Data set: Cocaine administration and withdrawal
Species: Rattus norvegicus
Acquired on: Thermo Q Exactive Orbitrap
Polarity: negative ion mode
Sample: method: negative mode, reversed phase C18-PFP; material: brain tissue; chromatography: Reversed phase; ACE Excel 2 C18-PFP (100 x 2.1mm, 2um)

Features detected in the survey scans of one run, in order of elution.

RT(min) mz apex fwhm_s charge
0.88 455.8 8.9e3 1 -
0.88 414.1 8.7e3 2 -
0.88 245.1 8.1e3 3 -
0.88 838.3 7.9e3 4 -
0.88 219.1 6.0e3 3 -
0.88 172.1 1.2e4 2 -
0.88 195.1 7.8e3 2 -
0.88 237.1 7.1e3 3 -
0.88 288.2 6.8e3 2 -
0.88 178.1 6.7e3 1 -
0.89 280.2 7.1e3 2 -
0.89 287.2 6.6e3 2 -
0.90 318.1 1.0e4 2 1
0.90 260.1 7.7e3 2 -
0.90 354.0 7.5e3 2 1
0.91 540.1 2.8e4 2 1
0.91 763.2 1.8e4 6 -
0.92 667.0 5.2e4 2 1
0.92 199.1 1.3e4 3 -
0.92 333.2 9.0e3 2 -
0.92 297.2 7.5e3 2 -
0.92 587.0 6.4e3 4 -
0.92 346.2 1.2e4 2 1
0.92 482.2 1.1e4 3 1
0.92 711.0 7.8e3 3 1
0.92 228.1 7.1e3 2 -
0.92 222.1 6.7e3 2 -
0.92 229.1 6.4e3 2 -
0.93 265.2 3.0e4 3 -
0.93 867.1 1.6e4 3 1
0.93 612.2 1.3e4 2 1
0.93 462.0 9.0e3 2 1
0.93 294.1 7.9e3 2 -
0.93 309.2 6.3e3 3 -
0.94 352.0 8.7e3 2 -
0.94 398.1 6.9e3 2 -
0.94 275.1 6.2e3 2 -
0.95 357.1 2.0e4 2 -
0.95 263.1 2.0e4 2 -
0.95 480.0 9.6e3 2 1
0.95 949.2 7.3e3 2 1
0.95 205.1 6.4e3 4 -
0.95 501.9 3.0e4 2 -
0.95 589.1 2.7e4 3 1
0.95 123.1 2.2e4 2 1
0.95 971.1 9.3e3 3 1
0.95 479.4 6.5e3 2 -
0.96 610.9 1.6e4 1 -
0.96 187.1 1.4e4 3 -
0.96 544.0 8.8e3 2 -
0.97 372.1 2.9e4 2 1
0.97 245.2 2.0e4 2 1
0.99 243.0 2.0e4 2 1
0.99 441.2 7.2e3 5 -
0.99 147.0 4.9e4 2 -
0.99 363.0 3.4e4 2 1
0.99 303.1 2.9e4 2 1
0.99 111.1 2.4e4 2 -
0.99 163.1 8.0e3 3 -
1.00 249.0 1.2e4 2 1
1.00 146.2 6.4e3 3 -
1.02 925.2 2.0e4 9 1
1.02 413.1 1.8e4 5 -
1.03 978.2 3.2e4 3 -
1.03 349.2 1.5e4 3 1
1.03 230.1 9.9e3 3 -
1.03 262.1 8.8e3 3 1
1.03 767.1 8.6e3 5 -
1.03 299.2 6.9e3 3 -
1.03 631.2 1.7e4 2 1
1.03 330.2 7.4e3 3 -
1.03 300.0 6.7e3 3 -
1.03 245.1 6.3e3 3 -
1.04 405.1 3.7e4 2 1
1.04 397.1 1.6e4 2 1
1.04 121.0 1.5e4 5 -
1.04 975.9 1.2e4 3 1
1.04 337.1 9.6e3 2 1
1.04 154.1 8.4e3 3 -
1.04 447.1 7.4e3 2 1
1.04 628.1 6.7e3 2 -
1.04 195.1 6.6e3 5 -
1.04 271.0 6.1e3 3 -
1.05 145.1 1.8e4 2 -
1.05 533.2 1.5e4 3 1
1.05 157.1 1.4e4 3 1
1.05 253.1 1.4e4 4 -
1.05 217.1 8.3e3 4 1
1.06 242.0 3.6e4 2 1
1.08 254.1 1.7e4 2 -
1.09 165.0 3.5e4 11 1
1.09 849.0 7.3e3 3 1
1.10 137.0 1.2e4 2 -
1.10 665.1 8.5e3 3 -
1.11 269.1 2.0e4 2 1
1.11 309.2 1.5e4 2 1
1.12 276.1 1.3e4 4 -
1.12 168.1 1.0e4 2 -
1.12 632.1 6.1e3 3 1
1.13 702.0 3.1e4 2 1
1.13 286.0 1.5e4 2 -
1.13 693.0 7.8e3 3 -
1.13 322.2 6.4e3 3 1
1.14 355.1 2.0e4 3 1
1.14 577.3 9.4e3 3 1
1.15 233.0 2.1e4 3 1
1.17 361.1 6.0e3 4 -
1.18 494.2 2.2e4 2 -
1.18 359.1 1.9e4 4 -
1.19 413.2 1.9e4 2 1
1.19 316.1 1.2e4 2 1
1.19 306.2 1.1e4 2 1
1.19 216.1 9.9e3 2 -
1.19 203.1 9.5e3 2 1
1.19 230.2 8.1e3 2 1
1.20 358.1 5.1e4 2 -
1.20 190.1 6.2e3 4 -
1.21 368.2 1.1e4 2 1
1.21 235.0 6.7e3 4 -
1.23 191.0 2.2e4 4 -
1.23 485.1 7.0e3 3 1
1.23 321.1 6.4e3 3 1
1.24 236.1 2.6e4 3 -
1.24 162.1 1.3e4 3 -
1.24 277.1 1.1e4 4 -
1.24 693.2 9.6e3 3 1
1.24 299.1 7.9e3 2 -
1.24 192.1 6.6e3 5 -
1.25 329.1 1.3e4 5 1
1.25 205.1 8.3e3 5 -
1.25 469.2 8.2e3 4 1
1.25 446.2 6.0e3 4 -
1.26 466.0 3.2e4 2 1
1.27 230.2 6.1e3 3 -
1.27 461.2 9.0e3 2 1
1.28 243.1 2.7e4 2 -
1.29 335.1 1.7e4 2 1
1.29 413.3 8.9e3 2 1
1.29 396.2 6.2e3 3 -
1.29 505.2 6.0e3 3 1
1.31 575.3 2.7e4 3 1
1.31 342.1 2.3e4 2 1
1.31 215.1 8.0e3 2 1
1.31 275.2 6.4e3 2 -
1.31 280.2 6.1e3 2 -
1.31 398.2 1.2e4 2 -
1.31 137.1 7.2e3 2 -
1.31 504.3 6.7e3 2 -
1.32 273.1 2.9e4 2 -
1.32 510.0 7.3e3 1 1
1.32 491.2 6.4e3 3 -
1.33 656.5 2.6e4 2 1
1.33 473.1 1.5e4 3 1
1.33 370.1 1.4e4 2 -
1.33 192.1 7.9e3 2 -
1.34 656.1 1.6e4 3 1
1.34 329.1 1.1e4 2 -
1.34 515.1 8.9e3 1 -
1.34 344.2 4.9e4 2 1
1.34 623.2 6.6e3 2 -
1.34 360.2 6.3e3 2 -
1.35 224.1 3.0e4 2 -
1.35 188.0 1.4e4 2 -
1.35 399.2 1.4e4 2 -
1.35 503.0 1.3e4 2 -
1.35 148.0 1.1e4 2 -
1.35 841.3 8.6e3 2 -
1.35 957.7 8.4e3 2 -
1.35 384.1 7.6e3 3 -
1.36 266.1 5.1e4 2 1
1.36 401.2 3.4e4 2 1
1.36 358.2 2.0e4 2 1
1.36 116.1 8.6e3 3 -
1.36 902.0 6.2e3 3 -
1.37 274.1 4.7e4 2 1
1.37 981.9 2.4e4 3 1
1.37 661.9 1.1e4 2 1
1.37 272.2 6.9e3 3 -
1.37 215.2 6.0e3 3 -
1.38 433.3 8.3e3 2 -
1.38 340.2 8.3e3 3 -
1.38 521.9 4.6e4 2 1
1.38 481.0 2.6e4 2 1
1.38 237.1 1.7e4 2 -
1.38 352.1 1.6e4 2 1
1.38 149.0 8.6e3 2 -
1.38 306.0 7.6e3 2 -
1.38 197.1 7.5e3 22 -
1.38 225.2 6.8e3 2 -
1.39 289.0 1.6e4 2 -
1.39 155.1 1.4e4 2 1
1.39 200.1 1.1e4 2 -
1.39 178.0 9.2e3 2 -
1.39 513.0 9.0e3 2 -
1.39 384.2 8.9e3 2 -
1.39 373.4 8.0e3 2 -
1.39 521.3 7.4e3 3 -
1.39 341.1 7.0e3 2 -
1.39 509.1 6.2e3 2 -
1.39 386.1 4.6e4 2 1
1.39 281.1 4.3e4 2 1
1.39 374.1 3.6e4 2 1
1.39 587.9 1.2e4 2 1
1.39 370.1 9.5e3 2 -
1.39 221.1 8.8e3 3 -
1.39 190.1 7.4e3 2 -
1.39 345.2 6.3e3 2 -
1.40 329.1 3.0e4 2 1
1.40 179.0 2.5e4 2 1
1.40 344.1 1.6e4 2 -
1.40 422.9 1.6e4 2 -
1.40 417.1 1.5e4 2 1
1.40 173.1 1.1e4 2 -
1.40 464.9 1.1e4 2 1
1.40 424.0 9.8e3 2 1
1.40 554.6 8.4e3 4 -
1.40 174.1 7.7e3 2 -
1.41 461.3 1.8e4 2 -
1.41 404.2 1.4e4 2 -
1.41 554.0 8.5e3 2 -
1.41 343.2 6.2e3 3 -
1.41 381.2 3.6e4 2 1
1.41 310.1 1.6e4 2 1
1.41 342.1 1.3e4 2 -
1.41 561.1 6.6e3 1 -
1.42 116.1 1.5e4 2 -
1.42 678.1 1.1e4 2 1
1.42 146.1 1.1e4 2 -
1.42 88.0 8.0e3 2 -
1.42 459.2 6.1e3 2 -
1.42 547.3 6.1e3 2 -
1.43 380.2 3.1e4 1 -
1.44 257.1 4.4e4 2 1
1.44 476.0 2.6e4 1 1
1.44 302.1 1.6e4 2 -
1.44 231.2 7.9e3 2 -
1.45 501.2 5.0e4 1 1
1.45 290.1 2.5e4 2 1
1.45 454.1 1.4e4 2 1
1.45 422.2 1.3e4 2 -
1.45 435.1 1.3e4 2 -
1.45 201.2 6.6e3 2 -
1.45 400.2 1.2e4 3 1
1.45 317.2 1.2e4 2 -
1.45 490.1 6.5e3 2 1
1.46 236.0 4.1e4 2 1
1.46 494.8 2.7e4 1 -
1.46 453.2 2.1e4 2 -
1.46 224.1 1.8e4 2 -
1.46 483.9 1.7e4 2 1
1.46 272.2 1.2e4 2 -
1.46 118.1 9.4e3 2 -
1.47 243.1 4.6e4 2 1
1.47 394.1 6.8e3 2 -
1.47 506.2 6.2e3 2 -
1.48 167.1 4.1e4 3 1
1.48 350.1 1.6e4 5 -
1.48 470.3 8.4e3 3 1
1.48 706.2 7.6e3 2 -
1.48 166.2 6.7e3 2 -
1.48 221.2 2.8e4 2 -
1.48 324.2 2.7e4 2 1
1.48 469.7 1.7e4 2 -
1.48 219.1 9.1e3 2 -
1.48 767.3 7.2e3 3 -
1.48 465.2 7.0e3 3 -
1.48 940.0 7.0e3 2 -
1.48 540.6 7.0e3 2 -
1.49 141.1 9.9e3 2 -
1.49 419.3 7.6e3 1 -
1.49 354.2 7.3e3 2 -
1.49 289.1 6.9e3 2 -
1.49 541.0 6.4e3 2 -
1.50 216.0 4.5e4 2 1
1.50 206.1 1.8e4 2 -
1.50 622.0 1.3e4 2 1
1.50 689.2 1.2e4 2 1
1.50 301.2 1.1e4 3 -
1.50 530.9 8.2e3 1 -
1.50 475.0 7.5e3 4 -
1.50 633.2 7.1e3 2 -
1.51 274.1 3.9e4 2 -
1.51 259.2 2.4e4 2 1
1.51 302.2 1.7e4 2 1
1.51 229.2 1.6e4 2 -
1.51 688.3 1.2e4 2 -
1.51 460.3 1.1e4 2 -
1.51 389.1 7.7e3 3 -
1.51 257.0 3.5e4 2 1
1.51 680.0 2.8e4 3 -
1.51 305.1 1.8e4 2 -
1.51 476.3 1.4e4 2 1
1.51 311.1 7.5e3 2 -
1.51 385.2 7.2e3 2 -
1.51 228.2 7.2e3 2 -
1.51 574.3 7.1e3 2 -
1.51 627.1 6.4e3 2 -
1.52 811.0 4.2e4 2 1
1.52 736.0 1.6e4 1 -
1.52 503.2 8.8e3 2 -
1.52 711.1 7.6e3 1 -
1.52 199.1 6.8e3 7 -
1.52 451.1 6.7e3 3 -
1.52 685.1 6.2e3 2 1
1.53 681.1 3.2e4 1 1
1.53 835.1 2.4e4 2 1
1.53 330.1 2.4e4 2 -
1.53 567.2 2.0e4 2 1
1.53 279.1 1.3e4 2 -
1.53 606.2 9.9e3 3 1
1.53 251.1 8.6e3 2 -
1.54 551.0 4.2e4 2 1
1.54 810.5 2.3e4 2 -
1.54 542.2 1.2e4 3 -
1.54 558.2 7.2e3 2 -
1.54 557.1 6.1e3 4 -
1.54 743.8 2.3e4 1 1
1.54 411.1 7.5e3 2 -
1.55 697.0 5.2e4 1 -
1.55 420.2 2.8e4 2 1
1.55 859.0 1.8e4 1 1
1.56 229.1 3.4e4 2 1
1.56 591.2 2.0e4 3 1
1.56 264.2 8.0e3 3 -
1.56 645.9 6.4e3 2 -
1.57 761.0 4.4e4 2 1
1.57 372.2 3.3e4 2 1
1.57 664.0 2.0e4 1 1
1.57 753.1 1.4e4 2 1
1.57 634.2 1.2e4 2 -
1.57 393.1 1.2e4 2 -
1.57 378.2 8.1e3 2 -
1.57 235.1 7.8e3 2 -
1.57 232.2 7.2e3 2 -
1.57 478.0 6.5e3 3 -
1.57 645.0 6.0e3 1 -
1.57 369.1 1.7e4 2 1
1.57 663.1 1.2e4 2 -
1.57 946.9 8.3e3 4 -
1.57 243.1 7.6e3 2 -
1.58 666.7 4.4e4 3 1
1.58 825.0 2.2e4 3 1
1.58 170.1 1.8e4 2 -
1.58 141.4 1.2e4 2 -
1.58 288.2 8.5e3 3 -
1.59 695.0 2.6e4 2 -
1.59 977.6 2.5e4 2 1
1.59 204.1 2.2e4 2 -
1.59 453.2 1.1e4 2 -
1.59 205.2 9.0e3 2 -
1.59 896.1 8.1e3 2 1
1.59 326.2 7.5e3 3 -
1.59 769.9 7.3e3 2 -
1.59 881.9 7.2e3 3 -
1.59 486.1 6.3e3 3 1
1.60 316.1 2.3e4 2 -
1.60 587.1 1.0e4 3 -
1.60 330.1 9.4e3 3 -
1.60 481.1 9.1e3 2 1
1.60 869.9 7.6e3 3 1
1.60 315.3 6.5e3 2 -
1.60 383.2 2.5e4 2 1
1.60 228.1 1.5e4 2 -
1.60 256.2 1.2e4 3 -
1.60 327.2 1.0e4 2 -
1.61 341.1 1.3e4 2 1
1.61 435.2 1.3e4 4 1
1.61 876.3 6.6e3 5 1
1.62 393.2 1.5e4 2 -
1.62 419.2 1.3e4 1 -
1.62 245.1 1.3e4 2 1
1.62 162.1 8.8e3 2 -
1.62 325.2 7.4e3 1 -
1.62 454.2 6.1e3 2 -
1.63 590.1 1.7e4 3 -
1.63 291.2 1.3e4 2 -
1.63 542.3 1.1e4 2 1
1.63 137.0 9.2e3 5 -
1.64 677.3 7.0e3 2 1
1.64 386.2 6.6e3 2 -
1.64 210.1 4.9e4 2 1
1.64 316.1 3.1e4 2 1
1.64 164.1 2.7e4 2 -
1.64 192.1 1.6e4 2 1
1.64 650.1 1.5e4 2 1
1.64 274.2 1.4e4 2 1
1.64 619.1 6.8e3 3 -
1.65 488.2 2.1e4 4 -
1.65 464.2 1.1e4 2 1
1.66 269.0 1.5e4 2 -
1.66 955.4 1.1e4 2 1
1.67 176.0 3.9e4 4 1
1.67 266.2 2.4e4 2 -
1.67 475.1 9.6e3 2 1
1.67 175.1 9.6e3 4 -
1.67 500.2 7.6e3 2 -
1.67 466.2 7.6e3 4 -
1.67 400.2 4.6e4 2 1
1.67 160.0 3.4e4 2 -
1.67 227.1 3.0e4 2 -
